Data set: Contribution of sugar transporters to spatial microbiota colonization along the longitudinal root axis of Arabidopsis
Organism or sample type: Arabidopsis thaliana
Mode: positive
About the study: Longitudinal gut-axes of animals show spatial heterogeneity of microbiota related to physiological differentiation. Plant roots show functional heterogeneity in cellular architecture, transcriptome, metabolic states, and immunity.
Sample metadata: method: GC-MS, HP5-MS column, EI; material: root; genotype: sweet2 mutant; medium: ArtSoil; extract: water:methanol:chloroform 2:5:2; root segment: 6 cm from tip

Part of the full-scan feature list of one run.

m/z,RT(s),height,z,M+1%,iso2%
150.0,372,2.8e3,-,-,-
203.0,372,2.1e3,-,-,-
129.0,372,3.9e3,-,-,-
88.9,372,2.5e3,-,-,-
174.9,372,1.6e3,-,-,-
128.0,372,3.8e3,-,-,-
146.1,373,2.9e3,-,-,-
174.0,375,7.9e3,-,-,-
285.0,375,2.5e3,1,20,-
186.0,376,1.6e3,-,-,-
221.1,376,4.1e3,-,-,-
197.0,376,2.4e3,1,24,-
251.0,377,2.8e3,1,19,-
83.0,377,2.0e3,-,-,-
132.0,378,5.6e3,-,-,-
145.0,378,2.3e3,-,-,-
116.0,378,1.8e3,-,-,-
117.0,378,1.3e4,-,-,-
129.1,378,4.3e3,-,-,-
105.0,380,4.9e3,-,-,-
120.0,380,1.7e3,-,-,-
205.1,381,1.3e4,1,21,-
133.0,381,9.9e3,-,-,-
161.1,381,5.9e3,1,21,11
81.0,381,2.7e3,-,-,-
66.9,381,2.4e3,-,-,-
207.0,382,6.0e3,1,20,26
281.0,382,2.1e3,1,29,18
192.9,382,1.8e3,1,20,-
146.0,384,2.7e3,-,-,-
173.1,386,4.0e3,1,22,-
117.0,386,6.1e3,-,-,-
98.1,386,4.5e3,-,-,-
129.0,386,3.5e3,-,-,-
201.1,387,1.2e4,1,19,6
145.0,387,6.4e3,-,-,-
160.0,387,6.3e3,1,15,8
144.0,387,3.9e3,-,-,-
83.0,387,3.7e3,-,-,-
143.0,387,3.2e3,-,-,-
159.0,387,1.7e3,-,-,-
146.1,389,3.3e3,-,-,-
154.0,389,3.0e3,-,-,-
120.0,390,2.5e3,-,-,-
170.0,390,6.4e3,1,9,9
217.1,390,4.7e3,1,21,-
102.0,391,2.6e3,-,-,-
154.0,393,1.3e4,1,17,8
109.1,396,4.5e3,-,-,-
146.1,396,4.0e3,-,-,-
198.0,396,2.3e3,-,-,-
296.0,396,1.5e3,1,14,-
145.0,396,1.1e4,-,-,-
159.0,396,1.1e4,-,-,-
117.0,396,1.0e4,-,-,-
129.0,396,8.5e3,-,-,-
115.1,396,6.5e3,-,-,-
143.0,396,5.7e3,-,-,-
160.1,396,5.2e3,-,-,-
111.1,396,3.6e3,-,-,-
173.1,396,3.5e3,1,19,-
61.0,396,3.2e3,-,-,-
67.0,396,2.7e3,-,-,-
144.0,396,1.9e3,-,-,-
95.0,396,1.8e3,-,-,-
113.1,397,8.1e3,-,-,-
84.1,397,8.5e3,-,-,-
70.1,397,7.9e3,-,-,-
99.1,397,3.3e3,-,-,-
112.1,397,2.6e3,-,-,-
98.0,397,2.1e3,-,-,-
105.0,398,8.2e3,-,-,-
136.0,398,4.3e3,1,12,-
151.9,399,2.1e3,-,-,-
244.0,400,1.1e4,1,19,11
151.0,400,5.1e3,-,-,-
274.0,400,1.6e3,1,25,-
89.0,400,2.9e3,-,-,-
61.0,400,2.8e3,-,-,-
83.0,400,2.3e3,-,-,-
111.0,400,2.0e3,-,-,-
112.0,400,2.7e3,-,-,-
98.0,400,1.8e3,-,-,-
101.1,400,3.0e3,-,-,-
190.1,401,1.3e4,-,-,-
128.0,401,3.2e3,-,-,-
87.9,401,3.1e3,-,-,-
114.0,401,2.4e3,-,-,-
119.0,401,2.0e3,-,-,-
100.0,401,8.2e3,-,-,-
218.1,401,7.0e3,1,20,11
94.0,401,4.6e3,-,-,-
191.0,401,4.2e3,-,-,-
86.0,401,3.3e3,-,-,-
87.3,401,2.4e3,-,-,-
71.1,401,9.8e3,-,-,-
85.1,401,6.3e3,-,-,-
84.0,401,3.5e3,-,-,-
204.0,401,3.4e3,1,20,14
113.0,401,2.2e3,-,-,-
